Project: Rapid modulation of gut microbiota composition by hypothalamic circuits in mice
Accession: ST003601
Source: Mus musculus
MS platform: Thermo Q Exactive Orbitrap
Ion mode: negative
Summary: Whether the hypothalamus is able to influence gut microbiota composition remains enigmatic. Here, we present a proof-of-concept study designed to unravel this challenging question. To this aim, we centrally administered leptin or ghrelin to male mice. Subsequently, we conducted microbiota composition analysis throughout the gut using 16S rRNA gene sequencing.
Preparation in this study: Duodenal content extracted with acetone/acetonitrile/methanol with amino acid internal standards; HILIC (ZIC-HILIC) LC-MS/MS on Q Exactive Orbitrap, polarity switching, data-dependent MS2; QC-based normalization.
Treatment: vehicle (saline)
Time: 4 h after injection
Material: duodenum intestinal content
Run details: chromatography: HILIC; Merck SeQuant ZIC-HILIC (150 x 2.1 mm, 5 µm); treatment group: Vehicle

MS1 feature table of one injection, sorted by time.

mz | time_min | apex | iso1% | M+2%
316.1517 | 9.93 | 1.6e5 | - | -
88.9886 | 9.93 | 1.0e5 | - | -
486.2567 | 9.93 | 1.0e5 | - | -
163.0412 | 9.93 | 9.1e4 | - | -
427.1425 | 9.93 | 7.4e4 | - | -
131.0475 | 9.93 | 4.9e4 | - | -
529.2623 | 9.93 | 4.9e4 | - | -
107.9952 | 9.93 | 4.1e4 | - | -
437.2049 | 9.93 | 3.8e4 | - | -
329.1831 | 9.99 | 4.7e5 | - | -
322.1410 | 9.99 | 3.7e5 | - | -
531.2777 | 9.99 | 2.5e5 | - | -
386.2046 | 9.99 | 1.4e5 | - | -
239.0776 | 9.99 | 1.0e5 | - | -
192.9297 | 9.99 | 7.9e4 | - | -
156.0676 | 9.99 | 5.3e4 | - | -
115.0414 | 9.99 | 4.7e4 | - | -
194.0830 | 9.99 | 3.8e4 | - | -
251.1038 | 10.04 | 8.6e5 | - | -
154.0466 | 10.04 | 7.1e5 | - | -
118.0240 | 10.04 | 1.7e5 | - | -
404.1495 | 10.04 | 1.1e5 | - | -
296.9816 | 10.04 | 1.1e5 | - | -
302.1180 | 10.04 | 1.0e5 | - | -
317.0104 | 10.09 | 3.3e5 | - | -
359.1937 | 10.09 | 1.9e5 | 28 | -
249.0914 | 10.09 | 1.8e5 | - | -
182.0468 | 10.09 | 1.7e5 | - | -
360.1782 | 10.09 | 9.0e4 | - | -
310.9320 | 10.09 | 7.1e4 | - | -
471.2571 | 10.09 | 6.5e4 | - | -
132.9749 | 10.09 | 5.7e4 | - | -
229.0486 | 10.09 | 5.5e4 | - | -
312.9292 | 10.09 | 4.9e4 | - | -
133.0266 | 10.09 | 4.6e4 | - | -
133.0110 | 10.15 | 3.4e5 | - | -
278.1145 | 10.15 | 3.1e5 | - | -
273.0200 | 10.15 | 2.9e5 | - | -
448.1759 | 10.15 | 2.3e5 | - | -
390.8705 | 10.15 | 1.8e5 | 22 | -
